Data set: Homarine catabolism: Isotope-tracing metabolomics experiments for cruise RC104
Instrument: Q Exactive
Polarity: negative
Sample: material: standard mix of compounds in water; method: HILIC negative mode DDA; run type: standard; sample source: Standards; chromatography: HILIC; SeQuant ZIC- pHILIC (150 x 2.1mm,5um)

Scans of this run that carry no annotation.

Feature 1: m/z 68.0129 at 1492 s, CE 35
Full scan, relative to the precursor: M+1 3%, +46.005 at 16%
> 25 %: 50.0024	68.0130 | ≤ 5 %: 65.9973

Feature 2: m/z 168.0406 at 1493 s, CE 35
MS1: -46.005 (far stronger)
> 25 %: 65.0133	65.9973	68.0130	82.0286	82.0398	83.0238	84.0079	85.0396	86.0236	95.0238	97.0395	98.0236	99.0188	110.0348	111.0188	123.0189	125.0346	126.0187	141.0296	150.0300	168.0406 | 5–25 %: 109.0396

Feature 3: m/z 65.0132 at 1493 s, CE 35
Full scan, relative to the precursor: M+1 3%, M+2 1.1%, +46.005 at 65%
> 25 %: 65.0133 | ≤ 5 %: 64.0055

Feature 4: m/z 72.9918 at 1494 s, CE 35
> 25 %: 72.9919 | 5–25 %: 57.9922 | ≤ 5 %: 54.3231	60.4736

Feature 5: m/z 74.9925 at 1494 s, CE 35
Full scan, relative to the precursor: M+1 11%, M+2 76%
> 25 %: 74.9926 | ≤ 5 %: 57.9922	72.9919

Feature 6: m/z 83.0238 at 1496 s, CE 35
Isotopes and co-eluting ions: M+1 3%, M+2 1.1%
> 25 %: 83.0239 | ≤ 5 %: 65.0134	65.9004	65.9973	68.0005

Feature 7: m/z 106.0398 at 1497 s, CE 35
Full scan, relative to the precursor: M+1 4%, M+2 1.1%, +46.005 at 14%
> 25 %: 106.0399 | 5–25 %: 64.0181	65.0133 | ≤ 5 %: 65.9973	79.0289

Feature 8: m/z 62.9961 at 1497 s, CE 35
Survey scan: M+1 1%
> 25 %: 62.9962 | ≤ 5 %: 60.9919

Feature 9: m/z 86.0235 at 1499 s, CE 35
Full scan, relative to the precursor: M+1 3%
> 25 %: 86.0236 | ≤ 5 %: 57.9922	58.0286	59.0126	68.0130	69.0463	75.0813

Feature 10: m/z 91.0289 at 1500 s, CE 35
> 25 %: 91.0290 | 5–25 %: 50.0024	64.0181	74.9895 | ≤ 5 %: 64.0055	65.0133

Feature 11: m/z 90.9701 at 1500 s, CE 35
> 25 %: 50.0024	90.9702 | 5–25 %: 74.9896 | ≤ 5 %: 53.9498	64.0055	64.0181	65.0134
